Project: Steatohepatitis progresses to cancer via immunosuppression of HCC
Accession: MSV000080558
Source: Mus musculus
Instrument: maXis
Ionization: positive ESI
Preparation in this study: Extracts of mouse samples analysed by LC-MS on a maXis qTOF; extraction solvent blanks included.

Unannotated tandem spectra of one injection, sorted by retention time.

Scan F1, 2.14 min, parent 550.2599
m/z (Th), I(rel)
550.2598, 100
436.2053, 8
435.1991, 18
417.1870, 9
407.2020, 6
389.1890, 6
324.1366, 7
323.1136, 6
322.1128, 42
304.1034, 18
274.0947, 9
236.0894, 6
235.0826, 45
217.0728, 6
213.1227, 14
190.0619, 15
189.0784, 6
116.0751, 5

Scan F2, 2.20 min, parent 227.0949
m/z (Th), I(rel)
227.0933, 100
204.0954, 47
192.1105, 33
181.0877, 32
175.0853, 33
170.0597, 26
167.1204, 31
161.0813, 30
160.0415, 37
132.0818, 35
130.0526, 26
129.1045, 25
128.0721, 31
121.0873, 27
115.0202, 29
106.0635, 42
87.0259, 41
86.0988, 29

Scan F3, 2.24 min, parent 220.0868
m/z (Th), I(rel)
220.0883, 31
209.0932, 41
205.0975, 30
203.0941, 14
201.0655, 10
197.0838, 23
192.1121, 12
177.1034, 61
175.0866, 25
164.0692, 12
161.0849, 10
160.0436, 100
133.0319, 10
132.0807, 11
115.0213, 43
114.0364, 22
106.0651, 66
87.0261, 30

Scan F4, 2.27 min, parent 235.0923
m/z (Th), I(rel)
217.0836, 24
209.0894, 35
207.1132, 100
195.0955, 20
176.0883, 16
160.0425, 98
157.0794, 27
156.0751, 20
155.0954, 23
151.0899, 16
146.0619, 17
123.0390, 15
121.0094, 18
120.0815, 16
110.0689, 33
106.0662, 54
88.0311, 19
87.0275, 62

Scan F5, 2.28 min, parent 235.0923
m/z (Th), I(rel)
231.1372, 17
229.0957, 21
208.1203, 18
207.1129, 100
203.7925, 20
164.0720, 25
160.0427, 88
159.0924, 16
157.0873, 43
156.0779, 22
146.0619, 16
129.1042, 28
114.0354, 29
110.0697, 20
106.0636, 41
99.0432, 30
91.0527, 16
87.0234, 24

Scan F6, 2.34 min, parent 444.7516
m/z (Th), I(rel)
444.7515, 100
443.2512, 16
442.7006, 11
442.2727, 9
442.2191, 18
361.1647, 13
315.1698, 8
314.1695, 34
280.1489, 7
233.1044, 7
219.1247, 27
218.1276, 7
217.1187, 27
189.1244, 6
183.1509, 10
182.1276, 7
160.0872, 6
116.0714, 24

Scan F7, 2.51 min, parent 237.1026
m/z (Th), I(rel)
237.1056, 7
229.0894, 19
228.0917, 4
219.1455, 4
205.1124, 4
171.0617, 5
170.0605, 100
160.0433, 7
159.0915, 20
157.0806, 4
156.0779, 47
142.0666, 13
132.0802, 21
131.0713, 5
130.0667, 14
115.0522, 7
110.0710, 20
84.0807, 11

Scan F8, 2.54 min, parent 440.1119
m/z (Th), I(rel)
440.1140, 7
396.1239, 4
295.0680, 4
294.0790, 9
293.0809, 100
275.0692, 5
259.0943, 6
251.0687, 7
225.0724, 8
213.1226, 20
188.0367, 10
172.0617, 11
148.0397, 34
142.0328, 7
130.0498, 48
122.0293, 8
116.0724, 4
86.0958, 5

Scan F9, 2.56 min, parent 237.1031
m/z (Th), I(rel)
229.0946, 43
228.0921, 8
223.1790, 11
191.0306, 10
177.1176, 17
171.0664, 13
170.0620, 100
160.0437, 11
159.0925, 33
156.0782, 81
150.0657, 8
132.0809, 44
115.0529, 17
110.0717, 22
107.0709, 9
106.0504, 24
90.0525, 9
86.0967, 21

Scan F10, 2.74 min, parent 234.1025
m/z (Th), I(rel)
217.1054, 15
212.0836, 19
211.1040, 45
209.0919, 29
205.1314, 85
201.0664, 27
192.1127, 33
192.0668, 16
175.0836, 18
161.0405, 14
160.0399, 60
159.0844, 19
157.0837, 18
132.0778, 13
115.0199, 22
114.0374, 21
106.0645, 100
87.0266, 20

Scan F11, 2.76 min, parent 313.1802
m/z (Th), I(rel)
313.1792, 100
295.1721, 18
294.1112, 15
267.1797, 15
252.1565, 25
235.1484, 17
234.1361, 17
219.1144, 17
208.1144, 14
194.1062, 14
157.1320, 16
147.1199, 18
143.1246, 15
133.0402, 14
116.0681, 33
115.0239, 19
86.0953, 29
84.0809, 14

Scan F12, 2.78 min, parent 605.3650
m/z (Th), I(rel)
605.3661, 9
567.7993, 5
397.2833, 13
395.2616, 5
393.2482, 9
376.1837, 6
369.2845, 7
298.2101, 6
294.1798, 14
215.1417, 6
214.1272, 7
213.1236, 100
199.1432, 7
197.1276, 15
195.1120, 14
181.1370, 11
167.1181, 11
116.0732, 6
